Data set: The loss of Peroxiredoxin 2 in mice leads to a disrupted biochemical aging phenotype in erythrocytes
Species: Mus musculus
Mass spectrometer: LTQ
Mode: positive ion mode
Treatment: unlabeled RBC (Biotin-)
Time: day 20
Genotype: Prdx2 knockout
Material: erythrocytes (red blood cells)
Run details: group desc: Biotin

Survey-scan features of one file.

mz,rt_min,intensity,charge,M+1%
146.2,0.53,4.6e5,-,-
150.9,0.54,1.8e5,-,-
136.9,0.55,7.7e4,-,-
119.0,0.55,7.3e4,-,-
105.0,0.55,1.0e5,1,15
147.1,0.57,3.9e5,1,9
133.1,0.57,8.6e4,1,13
746.4,0.63,8.9e4,1,24
190.8,0.63,8.7e5,1,3
274.8,0.63,3.8e5,1,5
342.7,0.63,3.3e5,1,8
494.6,0.63,2.1e5,1,10
510.6,0.63,2.0e5,1,11
426.6,0.63,2.0e5,1,10
578.5,0.63,1.6e5,1,20
125.0,0.63,1.3e5,-,-
646.5,0.63,1.3e5,1,28
442.6,0.63,1.2e5,-,-
730.4,0.63,1.1e5,1,24
714.4,0.63,9.0e4,-,-
630.5,0.63,8.5e4,1,22
546.6,0.63,8.0e4,1,23
580.5,0.63,7.1e4,1,18
122.9,0.64,9.0e5,-,-
107.0,0.64,7.2e5,1,2
168.8,0.64,5.4e5,-,-
206.9,0.64,4.1e5,1,9
258.9,0.64,3.2e5,1,7
358.7,0.64,2.6e5,-,-
326.7,0.64,2.1e5,-,-
410.6,0.64,1.9e5,1,9
290.8,0.64,1.9e5,1,6
152.9,0.64,1.7e5,1,8
478.7,0.64,1.6e5,-,-
227.1,0.64,1.5e5,-,-
562.5,0.64,1.3e5,1,15
662.5,0.64,1.2e5,1,28
242.9,0.64,1.2e5,1,7
594.5,0.64,1.2e5,1,12
526.6,0.64,1.0e5,1,17
678.4,0.64,9.1e4,1,33
171.0,0.64,8.8e4,-,-
310.8,0.64,8.3e4,-,-
798.4,0.64,7.0e4,-,-
189.2,0.65,1.6e6,-,-
236.1,0.65,7.5e4,-,-
104.1,0.65,4.1e6,1,5
175.0,0.65,8.9e5,1,7
198.1,0.65,7.8e4,-,-
252.9,0.65,7.5e4,1,23
213.1,0.65,7.0e4,-,-
134.1,0.66,5.5e5,-,-
133.1,0.66,1.4e5,-,-
185.1,0.66,1.2e5,-,-
164.1,0.66,8.6e4,-,-
147.1,0.66,1.5e6,-,-
126.1,0.66,7.4e4,-,-
226.1,0.67,3.3e5,-,-
210.1,0.67,2.3e5,-,-
184.1,0.67,8.2e4,-,-
99.2,0.67,7.8e4,-,-
117.0,0.67,7.2e4,-,-
285.9,0.68,9.5e5,1,7
258.1,0.68,1.1e5,-,-
120.2,0.68,9.4e4,-,-
261.0,0.68,7.3e4,1,13
204.1,0.68,7.3e4,-,-
162.1,0.68,1.6e6,1,9
205.1,0.68,4.2e5,1,13
148.1,0.68,3.5e5,1,12
374.8,0.68,1.2e5,1,17
338.2,0.68,7.4e4,-,-
170.1,0.69,5.8e5,-,-
357.0,0.69,3.7e5,1,16
201.9,0.69,2.4e5,1,15
152.1,0.69,2.0e5,-,-
356.2,0.69,2.0e5,-,-
339.1,0.69,1.7e5,1,21
169.2,0.69,1.7e5,-,-
187.9,0.69,7.1e4,-,-
220.0,0.69,7.0e4,1,26
118.1,0.70,1.5e6,1,7
176.1,0.70,1.6e5,-,-
146.1,0.72,6.4e5,-,-
132.1,0.73,4.4e5,-,-
116.1,0.76,4.9e5,-,-
230.1,0.79,8.0e5,1,11
457.1,0.79,2.2e5,1,31
459.1,0.79,1.0e5,1,28
160.1,0.90,1.1e6,1,9
118.1,0.97,2.2e5,-,-
204.1,1.05,5.8e6,1,9
170.0,1.09,8.0e6,1,9
338.8,1.09,2.1e5,1,16
338.2,1.09,8.6e4,-,-
348.1,1.10,1.2e6,1,14
694.7,1.10,8.2e4,1,35
169.1,1.12,8.8e4,-,-
304.0,1.12,1.9e5,-,-
306.2,1.12,7.4e4,-,-
153.0,1.13,2.8e7,1,6
304.8,1.13,6.4e5,-,-
338.1,1.13,5.1e5,1,16
150.1,1.14,4.8e5,-,-
151.1,1.14,1.4e5,-,-
308.1,1.16,1.7e7,1,13
614.8,1.16,1.4e6,1,25
922.7,1.16,1.7e5,-,-
123.1,1.17,3.7e6,1,7
137.1,1.18,2.9e5,1,8
664.0,1.24,9.6e5,1,26
262.1,1.25,2.4e5,1,14
248.2,1.25,8.9e4,1,18
202.2,1.27,3.8e5,1,13
124.1,1.30,1.3e6,1,5
129.1,1.30,7.2e4,-,-
107.1,1.31,7.5e5,1,5
138.8,1.31,4.1e5,1,6
130.1,1.32,2.3e5,1,11
147.0,1.32,1.3e5,1,15
370.9,1.34,9.3e4,1,23
186.1,1.34,8.4e6,1,10
370.7,1.34,7.9e4,1,27
307.2,1.35,1.7e7,1,11
613.2,1.35,6.4e6,1,29
919.1,1.35,3.3e5,-,-
920.9,1.35,9.8e4,-,-
182.1,1.36,1.7e5,1,15
238.1,1.40,7.2e4,1,19
218.1,1.42,8.3e5,1,11
322.1,1.44,1.2e5,1,13
132.1,1.46,4.3e5,-,-
138.2,1.50,1.0e5,-,-
135.1,1.51,3.5e7,1,8
268.9,1.51,1.0e6,1,12
268.2,1.51,1.5e5,-,-
132.2,1.51,7.3e5,1,12
126.1,1.55,1.2e5,1,16
152.1,1.63,1.0e5,-,-
168.1,1.67,1.0e5,-,-
100.2,1.67,9.0e4,-,-
232.2,1.84,9.8e4,1,23
195.9,1.84,1.4e5,-,-
174.1,1.86,2.1e7,1,9
347.0,1.86,7.2e5,1,19
346.2,1.86,1.8e5,-,-
172.3,1.86,1.1e5,-,-
247.1,1.87,1.1e5,1,16
166.1,1.88,4.9e5,1,16
100.1,1.90,1.0e5,-,-
436.1,1.96,1.0e5,1,20
212.0,1.98,1.3e5,-,-
220.1,2.05,1.0e5,1,14
210.1,2.22,1.6e7,1,13
419.0,2.22,1.1e6,1,26
298.1,2.24,1.4e5,1,17
205.1,2.24,1.3e5,-,-
256.0,2.26,7.7e4,1,16
316.2,2.26,8.5e4,1,20
130.2,2.28,8.9e5,1,10
445.1,2.40,1.5e5,1,21
445.1,2.45,1.6e5,1,21
468.0,2.45,1.1e5,1,24
114.1,2.48,4.4e5,1,9
314.1,2.50,8.3e4,1,25
197.0,2.57,1.6e5,-,-
170.1,2.60,1.5e5,-,-
191.1,2.60,1.2e5,-,-
169.1,2.60,5.8e5,-,-
168.1,2.60,1.3e5,-,-
185.1,2.62,9.8e6,1,10
368.8,2.62,2.3e6,1,16
201.9,2.62,1.6e6,1,14
201.3,2.62,6.7e5,-,-
207.1,2.62,5.0e5,1,10
368.1,2.62,4.8e5,-,-
390.9,2.62,3.9e5,1,21
385.6,2.62,1.6e5,1,30
457.1,2.62,1.3e5,1,42
390.2,2.62,9.8e4,-,-
605.9,2.62,9.0e4,1,36
367.3,2.62,8.8e4,-,-
184.3,2.63,5.2e5,-,-
344.1,2.68,7.9e4,1,16
195.9,2.69,1.1e5,-,-
358.1,2.69,7.0e4,1,22
200.1,2.74,4.7e7,1,11
202.0,2.74,1.4e7,1,11
398.7,2.74,8.4e5,1,26
400.8,2.74,4.3e5,1,32
124.1,2.78,7.7e4,-,-
430.2,2.79,7.8e4,1,30
388.2,2.85,7.5e4,1,19
166.1,2.87,7.2e4,-,-
244.0,2.95,9.1e6,1,16
246.0,2.95,8.3e6,1,10
488.6,2.95,1.6e5,-,-
486.6,2.95,9.9e4,-,-
260.2,2.96,7.6e4,1,21
197.0,2.99,1.2e5,-,-
432.2,2.99,7.6e4,1,23
195.9,3.00,1.6e5,-,-
182.1,3.09,7.7e4,-,-
299.1,3.10,8.0e5,1,17
275.9,3.17,1.0e5,1,29
234.0,3.18,6.5e6,1,10
217.1,3.18,1.8e6,1,12
454.8,3.18,6.7e5,1,23
239.1,3.18,5.1e5,1,11
449.6,3.18,2.0e5,1,17
442.0,3.24,1.6e5,1,32
327.0,3.26,3.0e5,1,17
151.1,3.40,1.3e6,1,18
173.0,3.40,9.1e4,-,-
150.2,3.41,1.6e5,-,-
199.0,3.55,5.0e6,1,15
182.2,3.55,1.6e6,1,16
204.1,3.55,5.6e5,1,21
378.6,3.55,1.4e5,1,31
377.0,3.55,1.0e5,-,-
446.9,3.55,9.3e4,1,46
383.9,3.55,8.9e4,1,24
423.2,3.55,7.6e4,-,-
197.9,3.55,1.7e7,-,-
181.1,3.55,6.1e6,-,-
203.1,3.55,1.6e6,-,-
377.6,3.55,2.6e5,-,-
136.2,3.55,1.8e5,-,-
382.9,3.55,1.4e5,-,-
360.7,3.55,1.2e5,1,28
579.0,3.55,8.7e4,-,-
180.2,3.56,8.8e5,-,-
135.2,3.56,7.4e5,-,-
445.9,3.56,1.3e5,-,-
179.2,3.56,1.1e5,-,-
240.0,3.56,1.1e5,-,-
376.4,3.56,7.7e4,-,-
202.1,3.57,2.3e5,-,-
463.9,3.58,8.5e4,1,35
173.0,3.63,1.4e5,-,-
190.0,3.64,7.4e4,-,-
464.0,3.65,9.2e4,1,24
124.1,3.68,7.7e4,-,-
315.9,3.77,9.8e4,1,20
150.1,3.78,1.2e5,-,-
361.1,3.91,1.4e5,1,23
206.1,3.92,9.8e4,-,-
288.2,3.94,2.2e6,1,18
186.1,3.97,9.4e4,-,-
471.0,3.97,7.2e4,1,28
211.9,4.18,1.8e6,1,26
195.2,4.18,3.4e5,-,-
195.9,4.18,1.5e5,-,-
217.1,4.18,1.2e5,-,-
254.0,4.18,8.8e4,-,-
278.2,4.21,1.1e7,1,21
591.0,4.21,1.0e5,1,49
666.2,4.27,1.7e5,1,39
314.2,4.34,7.3e4,-,-
394.2,4.53,1.6e5,-,-
227.0,4.57,3.3e5,1,21
225.9,4.58,1.2e6,-,-
209.1,4.58,1.9e5,-,-
231.2,4.58,1.1e5,-,-
268.0,4.58,1.1e5,-,-
210.1,4.58,8.1e4,-,-
316.3,4.58,2.9e5,1,24
390.0,4.59,2.3e5,-,-
391.0,4.59,1.1e5,1,21
514.2,4.60,5.1e5,1,30
389.1,4.60,1.6e5,-,-
394.5,4.60,1.0e5,-,-
388.1,4.60,8.9e4,-,-
333.0,4.62,7.8e4,-,-
330.9,4.63,2.7e5,-,-
332.0,4.63,1.7e5,-,-
314.1,4.63,1.2e5,-,-
330.1,4.63,9.1e4,-,-
336.2,4.63,7.9e4,-,-
268.2,4.63,7.6e4,-,-
615.2,4.65,4.0e5,1,41
223.0,4.68,3.0e5,1,20
576.7,4.72,1.7e5,1,32
716.1,4.72,7.3e4,-,-
585.4,4.73,1.1e5,-,-
586.3,4.73,1.0e5,1,40
440.2,4.73,7.5e4,-,-
594.1,4.73,1.8e5,-,-
595.1,4.73,1.1e5,-,-
738.2,4.73,9.1e4,1,43
603.1,4.75,2.7e5,1,47
760.2,4.75,1.3e5,-,-
484.2,4.75,1.0e5,1,30
611.8,4.75,3.2e5,1,41
620.6,4.75,3.2e5,1,49
771.2,4.75,1.3e5,1,42
629.4,4.76,3.0e5,1,65
622.6,4.76,1.1e5,1,23
782.2,4.76,1.1e5,-,-
617.0,4.76,7.1e4,-,-
638.3,4.77,2.8e5,1,63
640.2,4.77,1.4e5,-,-
634.7,4.77,8.1e4,-,-
784.6,4.77,7.0e4,1,24
647.0,4.77,3.5e5,1,62
793.1,4.77,1.2e5,-,-
804.2,4.77,1.1e5,-,-
528.2,4.77,8.7e4,1,40
655.9,4.78,3.8e5,-,-
550.4,4.78,1.8e5,1,46
815.2,4.78,1.6e5,1,48
549.6,4.78,1.6e5,-,-
543.0,4.78,1.2e5,-,-
643.6,4.78,1.1e5,1,29
652.5,4.78,1.1e5,1,61
542.3,4.78,1.1e5,-,-
171.2,4.78,9.7e4,-,-
645.3,4.78,9.3e4,1,59
543.8,4.78,8.5e4,-,-
657.8,4.79,1.8e5,-,-
557.7,4.79,1.7e5,-,-
826.3,4.79,1.4e5,-,-
661.1,4.79,1.3e5,-,-
158.2,4.79,9.0e4,-,-
654.2,4.79,7.9e4,-,-
651.1,4.79,7.5e4,-,-
673.6,4.79,5.7e5,-,-
664.7,4.79,4.0e5,1,68
564.3,4.79,3.3e5,1,52
565.2,4.79,2.5e5,1,51
837.3,4.79,1.9e5,1,61
556.9,4.79,1.8e5,-,-
670.0,4.79,1.3e5,-,-
558.6,4.79,1.0e5,-,-
839.5,4.79,9.9e4,-,-
668.8,4.79,8.0e4,-,-
663.2,4.79,7.5e4,-,-
682.3,4.80,5.1e5,1,61
571.6,4.80,4.8e5,1,57
678.8,4.80,1.8e5,1,40
675.4,4.80,1.6e5,1,18
568.7,4.80,1.2e5,-,-
244.2,4.80,9.2e4,-,-
836.8,4.80,8.2e4,1,57
579.0,4.81,4.6e5,-,-
691.1,4.81,3.6e5,-,-
692.0,4.81,3.5e5,1,49
587.1,4.81,3.3e5,-,-
684.1,4.81,2.3e5,1,40
687.6,4.81,1.7e5,1,26
256.0,4.81,1.7e5,-,-
576.1,4.81,1.4e5,-,-
860.2,4.81,1.3e5,1,20
696.3,4.81,1.2e5,-,-
583.3,4.81,1.1e5,-,-
680.8,4.81,1.1e5,-,-
871.9,4.81,8.5e4,1,32
689.6,4.81,8.3e4,-,-
616.3,4.81,1.4e6,1,38
708.7,4.81,5.9e5,1,41
699.9,4.81,5.9e5,1,55
593.5,4.81,4.7e5,-,-
586.4,4.81,4.1e5,-,-
594.4,4.81,3.5e5,-,-
701.8,4.81,2.4e5,-,-
710.6,4.81,2.3e5,1,36
881.3,4.81,2.3e5,1,47
870.4,4.81,2.0e5,-,-
614.3,4.81,1.5e5,-,-
590.8,4.81,1.4e5,-,-
698.3,4.81,1.3e5,-,-
713.9,4.81,1.1e5,-,-
584.1,4.81,8.6e4,-,-
588.6,4.81,7.5e4,-,-
717.6,4.82,5.3e5,1,55
726.3,4.82,5.2e5,1,70
601.1,4.82,5.0e5,-,-
609.1,4.82,3.4e5,-,-
722.8,4.82,1.8e5,-,-
892.3,4.82,1.4e5,-,-
598.1,4.82,1.3e5,-,-
707.0,4.82,1.1e5,-,-
598.9,4.82,1.1e5,-,-
448.1,4.82,1.1e5,1,30
603.1,4.82,9.6e4,1,52
596.0,4.82,7.3e4,-,-
589.7,4.82,7.1e4,-,-
615.6,4.83,7.3e5,-,-
735.2,4.83,5.5e5,1,66
608.3,4.83,5.1e5,-,-
731.6,4.83,2.0e5,-,-
914.3,4.83,1.6e5,1,61
926.5,4.83,9.3e4,-,-
724.7,4.83,7.4e4,-,-
620.8,4.83,7.1e4,-,-
630.4,4.83,5.9e5,1,51
623.0,4.83,5.4e5,-,-
623.9,4.83,4.3e5,1,35
752.7,4.83,3.8e5,1,77
638.5,4.83,3.3e5,1,52
